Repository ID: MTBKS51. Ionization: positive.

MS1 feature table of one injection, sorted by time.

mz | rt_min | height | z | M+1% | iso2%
400.138 | 2.83 | 1.4e2 | - | - | -
278.116 | 2.83 | 4.2e1 | - | - | -
453.042 | 2.84 | 4.1e1 | - | - | -
199.057 | 2.85 | 5.6e1 | - | - | -
414.014 | 2.85 | 4.8e1 | - | - | -
102.012 | 2.86 | 3.8e1 | - | - | -
355.105 | 2.87 | 1.1e2 | - | - | -
186.950 | 2.88 | 4.5e1 | - | - | -
319.124 | 2.88 | 1.2e2 | - | - | -
157.999 | 2.90 | 9.4e1 | - | - | -
207.060 | 2.91 | 4.9e1 | - | - | -
130.005 | 2.92 | 4.4e1 | - | - | -
113.962 | 2.93 | 1.2e2 | 1 | 16 | -
130.964 | 2.93 | 6.7e1 | - | - | -
158.959 | 2.93 | 1.6e2 | - | - | -
186.954 | 2.94 | 5.6e1 | - | - | -
746.217 | 2.94 | 4.5e1 | - | - | -
111.017 | 2.97 | 3.9e1 | - | - | -
284.987 | 2.98 | 6.7e1 | - | - | -
213.033 | 2.98 | 4.9e1 | - | - | -
244.973 | 2.99 | 4.6e1 | - | - | -
239.141 | 3.03 | 6.0e1 | - | - | -
130.061 | 3.04 | 5.1e1 | - | - | -
298.090 | 3.06 | 1.5e2 | - | - | -
128.949 | 3.06 | 6.2e1 | - | - | -
471.184 | 3.07 | 4.6e1 | - | - | -
186.951 | 3.08 | 5.1e1 | - | - | -
130.006 | 3.09 | 4.4e1 | - | - | -
268.095 | 3.09 | 1.1e2 | - | - | -
141.956 | 3.09 | 7.5e1 | - | - | -
268.099 | 3.10 | 1.1e2 | - | - | -
102.014 | 3.11 | 3.8e1 | - | - | -
379.062 | 3.14 | 3.8e1 | - | - | -
334.030 | 3.15 | 9.8e1 | - | - | -
349.099 | 3.15 | 5.2e1 | - | - | -
117.089 | 3.15 | 6.4e1 | - | - | -
186.953 | 3.20 | 4.2e1 | - | - | -
173.020 | 3.22 | 8.7e1 | - | - | -
189.070 | 3.24 | 1.5e2 | - | - | -
206.099 | 3.24 | 8.6e1 | - | - | -
146.057 | 3.24 | 4.7e1 | - | - | -
635.234 | 3.25 | 1.2e2 | - | - | -
434.144 | 3.25 | 5.2e1 | - | - | -
177.051 | 3.26 | 5.6e1 | - | - | -
195.061 | 3.26 | 8.0e1 | - | - | -
405.091 | 3.26 | 5.0e1 | - | - | -
131.047 | 3.27 | 4.8e1 | - | - | -
130.963 | 3.30 | 6.5e1 | - | - | -
186.952 | 3.30 | 5.0e1 | - | - | -
467.061 | 3.33 | 9.3e1 | - | - | -
754.071 | 3.33 | 4.3e1 | - | - | -
665.026 | 3.33 | 3.7e1 | - | - | -
1310.262 | 3.34 | 1.2e2 | - | - | -
871.081 | 3.34 | 1.0e2 | - | - | -
1041.131 | 3.34 | 7.3e1 | - | - | -
368.095 | 3.34 | 7.2e1 | - | - | -
1391.240 | 3.34 | 5.3e1 | - | - | -
1040.117 | 3.34 | 5.2e1 | - | - | -
998.091 | 3.34 | 5.2e1 | 1 | 44 | -
576.200 | 3.34 | 4.1e1 | - | - | -
336.109 | 3.35 | 1.5e2 | - | - | -
737.201 | 3.35 | 1.4e2 | 1 | 34 | -
449.061 | 3.35 | 1.4e2 | 1 | 18 | 16
623.161 | 3.35 | 1.3e2 | - | - | -
991.261 | 3.35 | 1.2e2 | - | - | -
185.120 | 3.35 | 1.2e2 | - | - | -
1265.215 | 3.35 | 1.2e2 | 1 | 67 | -
1185.253 | 3.35 | 9.8e1 | - | - | -
910.247 | 3.35 | 8.6e1 | - | - | -
543.209 | 3.35 | 7.1e1 | - | - | -
996.077 | 3.35 | 7.0e1 | 1 | 46 | -
138.125 | 3.35 | 6.7e1 | - | - | -
189.044 | 3.35 | 5.1e1 | - | - | -
894.198 | 3.35 | 4.4e1 | - | - | -
745.089 | 3.35 | 3.8e1 | - | - | -
1319.141 | 3.35 | 3.7e1 | - | - | -
578.124 | 3.35 | 3.7e1 | - | - | -
1363.187 | 3.35 | 3.7e1 | 1 | 130 | -
209.055 | 3.36 | 1.5e2 | - | - | -
401.093 | 3.36 | 8.6e1 | - | - | -
131.068 | 3.36 | 7.8e1 | - | - | -
950.029 | 3.36 | 7.5e1 | - | - | -
897.118 | 3.36 | 7.2e1 | 1 | 66 | -
753.065 | 3.36 | 6.8e1 | - | - | -
179.110 | 3.36 | 6.3e1 | - | - | -
352.086 | 3.36 | 5.8e1 | - | - | -
916.131 | 3.36 | 5.2e1 | - | - | -
259.118 | 3.36 | 4.7e1 | - | - | -
367.087 | 3.37 | 7.0e1 | - | - | -
504.983 | 3.37 | 6.7e1 | - | - | -
550.023 | 3.37 | 4.2e1 | - | - | -
422.013 | 3.37 | 1.5e2 | - | - | -
393.063 | 3.37 | 7.7e1 | - | - | -
407.062 | 3.37 | 6.7e1 | - | - | -
139.036 | 3.42 | 1.4e2 | 1 | 9 | -
404.146 | 3.42 | 1.3e2 | - | - | -
440.032 | 3.42 | 1.2e2 | - | - | -
325.044 | 3.42 | 5.4e1 | - | - | -
353.999 | 3.43 | 1.0e2 | - | - | -
411.082 | 3.43 | 6.2e1 | - | - | -
